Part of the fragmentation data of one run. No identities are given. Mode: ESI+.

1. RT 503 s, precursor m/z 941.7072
525.3544,14
769.5966,172
781.5972,479
795.6134,178
815.6033,34
829.6194,148
837.6600,15
853.6221,16
923.7511,17
941.7114,1000

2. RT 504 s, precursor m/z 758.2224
147.0663,79
221.0859,131
281.0530,571
326.9674,73
341.0198,294
355.0719,187
415.0387,204
429.0909,283
503.1100,380
758.2242,1000

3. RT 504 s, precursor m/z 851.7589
521.4572,622
522.4610,1000
534.4241,338
588.4708,203
600.5068,235
616.5028,582
798.6685,276
800.6854,733
816.6815,579
833.7064,248

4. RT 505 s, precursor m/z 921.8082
491.3748,195
492.3777,230
575.5049,537
576.5080,1000
589.4833,160
590.4875,270
613.4837,254
614.4869,505
746.5999,201
870.7268,517

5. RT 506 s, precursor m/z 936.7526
467.3745,198
479.3742,62
491.3746,203
503.3742,107
537.3792,63
551.3945,56
551.5044,85
575.5048,490
577.5191,63
936.7501,1000

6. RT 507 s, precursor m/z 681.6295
263.2378,104
264.2410,79
382.3039,52
383.3163,585
384.3197,683
407.3161,616
408.3205,859
575.5042,260
576.5071,1000
604.5388,56

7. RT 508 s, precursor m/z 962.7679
339.2896,74
491.3737,296
493.3893,290
503.3738,187
505.3895,157
517.3891,72
537.3786,74
577.5183,250
601.5195,656
962.7660,1000

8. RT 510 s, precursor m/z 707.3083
263.2378,79
265.2527,52
407.3172,1000
408.3213,386
409.3328,921
410.3368,356
601.5205,870
602.5244,624
689.5720,116
690.5768,97

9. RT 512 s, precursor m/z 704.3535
135.1230,89
185.0745,69
281.0498,86
372.1159,98
383.3215,250
407.3159,1000
521.4497,175
599.5040,843
601.5160,308
687.5436,268

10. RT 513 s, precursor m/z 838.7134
277.2168,63
509.4583,423
547.4377,89
561.4523,150
575.4671,119
589.4875,80
603.5132,65
787.6833,130
803.6827,130
838.7084,1000

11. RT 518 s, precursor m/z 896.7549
467.3747,65
551.5047,178
589.4830,137
614.4891,41
615.4911,54
616.4962,54
721.5952,40
845.7214,45
878.7255,126
896.7441,1000

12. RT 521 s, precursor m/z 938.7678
313.2747,73
467.3743,296
479.3742,173
493.3896,350
505.3900,291
519.4049,79
539.3947,107
553.4107,66
577.5200,720
938.7665,1000

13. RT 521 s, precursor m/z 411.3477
57.0742,23
67.0592,16
71.0889,42
95.0887,31
99.0844,18
123.1178,18
155.1477,20
217.0182,363
239.2401,15
411.3475,1000

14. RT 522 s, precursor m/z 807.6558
505.3858,379
506.3952,582
507.4047,404
508.4090,641
525.4151,419
534.4243,338
551.4319,646
577.5262,626
602.5230,913
790.6668,1000

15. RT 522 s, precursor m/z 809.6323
495.4429,60
496.4439,67
529.3917,69
535.4337,64
536.4419,103
564.4710,82
592.5024,105
791.6188,76
792.6786,79
809.6318,1000

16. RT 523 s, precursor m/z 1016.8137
339.2907,27
602.5264,30
603.5354,240
681.5084,28
683.5250,130
893.7611,36
905.7614,40
947.7704,110
965.7798,87
1016.8133,1000

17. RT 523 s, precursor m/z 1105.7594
116.9700,69
195.0372,902
603.5403,83
604.5551,38
683.5248,29
947.7701,41
1016.8448,49
1087.7339,37
1087.7706,174
1105.7661,1000

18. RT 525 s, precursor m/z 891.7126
562.4939,71
599.5051,66
611.4676,200
613.4838,64
614.4863,55
632.4999,47
840.7217,87
856.7150,101
873.7311,49
891.7177,1000

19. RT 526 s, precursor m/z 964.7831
339.2909,65
491.3748,68
493.3907,349
495.4056,55
503.3758,61
505.3901,107
539.3964,100
553.4118,93
603.5369,522
964.7834,1000

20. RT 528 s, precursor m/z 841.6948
277.2166,255
547.4722,442
549.4865,22
559.4363,41
561.4510,446
585.4551,39
587.4657,61
613.4830,743
615.5009,41
841.6940,1000

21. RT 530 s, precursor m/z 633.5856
252.2700,90
253.2732,55
264.2698,1000
265.2729,780
282.2805,147
283.2838,115
603.6299,72
615.4983,61
615.6288,324
633.5796,80

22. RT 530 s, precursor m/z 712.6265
410.3344,127
411.3377,129
412.3447,161
413.3471,114
414.3571,62
579.5172,96
605.5394,85
606.5463,98
607.5493,192
712.6235,1000

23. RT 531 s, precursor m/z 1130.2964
281.0545,77
341.0171,69
355.0704,183
371.1020,176
429.0906,112
445.1230,116
503.1075,34
573.4847,31
587.4663,31
1130.2998,1000

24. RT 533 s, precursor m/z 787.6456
439.3579,17
475.3771,21
505.3921,29
507.4058,314
513.3952,33
531.4053,703
533.4217,29
575.5049,249
769.6365,154
787.6426,1000

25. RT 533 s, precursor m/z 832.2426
221.0856,95
267.0002,41
281.0531,173
341.0198,71
355.0719,475
415.0392,61
429.0898,84
503.1082,76
577.1299,35
832.2433,1000

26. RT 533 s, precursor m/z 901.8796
575.5021,458
576.5128,337
589.4886,312
599.5021,350
603.4715,251
604.4697,322
627.4616,299
628.4700,520
883.7306,1000
884.7097,985

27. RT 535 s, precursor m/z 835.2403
281.0529,51
355.0727,92
356.0726,107
357.0673,77
523.4708,57
561.4548,84
589.4814,137
617.5125,62
817.6931,130
835.2405,1000

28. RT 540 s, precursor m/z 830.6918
261.2230,225
519.4415,633
551.5035,202
552.5075,357
573.4893,691
574.4916,1000
599.5056,783
601.5195,299
812.7219,377
813.6637,172

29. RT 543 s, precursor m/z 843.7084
151.1126,27
179.1445,45
277.2179,425
351.2556,23
549.4890,719
561.4524,456
587.4687,486
589.4838,375
615.4998,622
843.7091,1000

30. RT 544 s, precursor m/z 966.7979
341.3062,22
493.3911,105
495.4066,87
505.3906,31
539.3961,29
541.4125,24
553.4100,25
555.4276,20
605.5519,214
966.7982,1000

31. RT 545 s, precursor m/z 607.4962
277.2180,195
295.2236,39
313.2750,149
351.2538,119
438.3651,38
507.4047,115
519.4055,186
573.4891,45
589.4840,766
607.4927,1000

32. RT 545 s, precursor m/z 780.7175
262.2535,248
411.3479,104
500.4824,188
507.4048,316
521.4589,449
523.4738,170
549.4879,705
551.5028,95
577.5180,739
780.7173,1000

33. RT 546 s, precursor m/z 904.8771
275.2014,161
551.5049,261
577.5208,1000
587.4672,290
605.4784,764
613.4832,414
631.4952,998
853.7271,146
869.7258,923
887.7340,561

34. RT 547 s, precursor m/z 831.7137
507.4057,497
533.4180,1000
537.4855,378
552.5065,188
553.5087,194
574.4908,397
575.4833,784
577.5187,496
589.4814,320
813.7217,242

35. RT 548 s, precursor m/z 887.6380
277.2170,157
575.5031,215
576.5073,331
589.4832,229
590.4854,368
613.4830,270
614.4860,561
616.5005,90
869.7230,86
870.7260,1000

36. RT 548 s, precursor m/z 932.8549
277.2172,221
599.5027,475
601.5186,232
603.5341,881
615.4976,1000
797.6663,235
879.7432,343
881.7581,771
897.7531,465
914.7805,241

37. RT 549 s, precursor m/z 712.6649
409.3332,262
410.3359,563
411.3422,883
412.3520,845
413.3527,717
438.3671,675
439.3697,721
578.5233,387
579.5267,1000
607.5584,950

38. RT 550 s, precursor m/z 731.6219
264.2699,33
265.2729,24
313.2754,36
383.3315,12
401.3421,73
457.3709,9
475.3806,174
503.5045,25
713.6083,142
731.6174,1000

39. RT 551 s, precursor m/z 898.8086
277.2174,118
603.5340,372
604.5386,641
614.4868,219
615.4984,534
616.5022,1000
618.5150,125
798.6694,115
880.7478,706
881.7593,113

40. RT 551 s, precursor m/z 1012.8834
261.2205,70
573.4902,111
577.5163,206
599.5042,241
601.5202,88
603.5353,140
837.7229,68
855.7416,581
994.8499,59
1012.8819,1000

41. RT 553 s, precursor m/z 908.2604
429.0898,112
431.0875,105
577.5183,83
578.5239,111
601.5195,78
615.4950,92
616.5017,78
856.7477,76
872.7415,94
908.2607,1000

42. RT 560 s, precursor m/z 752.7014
453.3940,461
454.3982,1000
455.4010,865
479.4020,346
492.4133,535
493.4160,664
549.4762,316
562.4915,496
563.4948,829
577.5109,546

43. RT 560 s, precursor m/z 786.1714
264.2633,148
265.2846,148
266.2828,149
439.3833,191
489.3940,302
501.4778,272
599.4976,669
601.5235,298
771.6129,169
771.6512,1000

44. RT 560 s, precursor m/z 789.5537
489.3946,121
490.3988,173
491.4104,837
492.4139,1000
494.4286,72
599.5044,383
600.5078,956
601.5203,84
602.5224,243
772.6545,444

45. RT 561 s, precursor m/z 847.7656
277.2175,209
278.2209,158
551.5041,162
552.5078,260
553.5116,263
565.4803,63
589.4852,244
590.4870,630
591.4917,1000
619.5270,60

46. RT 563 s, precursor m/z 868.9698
551.5032,601
574.4914,125
576.5080,169
577.5186,1000
578.5220,303
579.5247,397
591.4966,127
595.5148,130
833.7589,182
851.7723,182

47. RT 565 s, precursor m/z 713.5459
439.3800,697
440.3835,1000
467.4109,420
468.4145,746
495.4416,333
496.4444,681
523.4722,252
524.4762,663
551.5046,114
552.5087,406

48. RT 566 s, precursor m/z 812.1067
549.4805,826
551.5043,390
552.5021,922
577.5222,1000
577.5737,461
578.5471,553
579.5332,338
580.5438,246
618.0103,476
808.6350,436

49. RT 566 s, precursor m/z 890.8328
279.2334,49
575.5045,433
577.5193,559
589.4835,50
591.4990,560
593.5140,363
603.5361,86
617.5145,1000
619.5297,73
873.7537,237

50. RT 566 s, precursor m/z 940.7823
615.4984,54
619.5301,68
627.5350,57
641.5143,68
643.5298,72
667.5308,44
852.6793,108
922.7578,168
923.7705,200
940.7772,1000

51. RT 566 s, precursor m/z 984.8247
603.5358,312
631.5652,47
651.5312,81
665.5081,38
667.5331,126
931.7762,92
933.7915,202
949.7862,138
966.8073,68
984.8243,1000

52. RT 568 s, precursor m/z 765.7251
467.4096,633
468.4125,777
491.4093,567
492.4131,801
519.4409,326
520.4444,588
547.4724,305
548.4755,630
575.5034,446
576.5062,1000

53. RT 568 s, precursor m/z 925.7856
277.2166,18
613.4808,52
615.4965,82
631.5656,108
641.5126,23
643.5286,88
645.5426,31
825.6941,13
907.7773,102
925.7834,1000

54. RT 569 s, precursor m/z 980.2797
207.0325,24
221.0842,61
281.0517,136
341.0186,89
355.0703,135
415.0356,46
429.0894,199
503.1074,151
963.2540,26
980.2778,1000

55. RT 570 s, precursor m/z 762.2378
264.2697,1000
467.4096,230
504.5173,348
505.5064,44
758.7220,107

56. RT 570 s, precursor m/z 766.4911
467.4090,581
468.4143,1000
469.4173,540
492.4138,913
493.4179,607
520.4466,473
548.4772,511
549.4794,415
576.5076,915
577.5113,851

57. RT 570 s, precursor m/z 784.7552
262.2547,61
264.2703,326
280.2661,24
500.4841,29
502.5002,228
528.5158,21
546.5291,5
782.2703,12
784.7555,1000

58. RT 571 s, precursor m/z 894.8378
575.5022,77
577.5209,1000
579.5309,73
599.4985,50
603.5360,516
605.5486,77
620.5298,43
621.5384,73
859.7775,180
877.7853,110

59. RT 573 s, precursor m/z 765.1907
263.2386,66
465.3946,172
467.4114,972
491.4117,918
493.4264,79
519.4423,430
547.4739,423
575.5049,1000
577.5198,87
603.5361,98

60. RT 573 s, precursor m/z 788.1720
261.2307,525
264.2741,679
265.2668,378
491.4185,823
493.4149,773
573.4996,1000
603.5446,342
769.6479,515
773.6644,968
773.7084,387

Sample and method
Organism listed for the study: Homo sapiens/Rattus norvegicus
Run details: method: QTOF positive mode
Project: Metabolomics Workbench ST000661 - GNPS - CHOICE clinical weight loss study
Repository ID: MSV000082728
